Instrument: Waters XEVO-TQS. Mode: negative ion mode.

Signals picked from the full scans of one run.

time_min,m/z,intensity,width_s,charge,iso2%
22.27,232.199,3.7e6,55,-,-
22.27,310.429,3.5e6,16,-,-
22.27,276.948,3.4e6,47,-,-
22.27,220.932,3.3e6,40,-,-
22.27,296.922,2.9e6,16,-,-
22.27,238.921,2.8e6,18,-,-
22.27,184.824,2.7e6,21,-,-
22.31,267.794,3.5e6,69,-,-
22.31,382.959,3.4e6,18,-,-
22.31,263.568,3.0e6,21,-,-
22.31,296.730,3.0e6,13,-,-
22.31,135.399,2.8e6,32,-,-
22.35,297.306,3.4e6,21,-,-
22.35,283.734,2.9e6,45,-,-
22.40,276.820,3.5e6,34,-,-
22.40,275.220,2.7e6,42,-,-
22.44,286.103,3.4e6,16,-,-
22.44,264.593,3.3e6,29,-,-
22.48,212.993,3.5e6,50,-,-
22.48,143.274,3.0e6,26,-,-
22.48,118.689,3.0e6,34,-,-
22.48,267.858,2.6e6,29,-,-
22.48,281.173,2.6e6,21,-,-
22.53,227.206,3.3e6,87,-,-
22.53,281.109,2.8e6,24,-,-
22.53,196.604,2.8e6,24,-,-
22.53,238.793,2.4e6,26,-,-
22.53,276.628,2.4e6,21,-,-
22.57,137.704,3.4e6,18,-,-
22.57,290.136,3.3e6,40,-,-
22.57,238.729,3.0e6,42,-,-
22.57,293.465,2.8e6,26,-,-
22.57,174.901,2.8e6,58,-,-
22.57,184.760,2.6e6,21,-,-
22.62,185.208,3.7e6,40,-,-
22.62,217.475,3.6e6,74,-,-
22.62,299.034,3.6e6,42,-,-
22.62,138.152,3.4e6,61,-,-
22.62,269.330,2.3e6,16,-,-
22.66,265.361,3.6e6,87,-,-
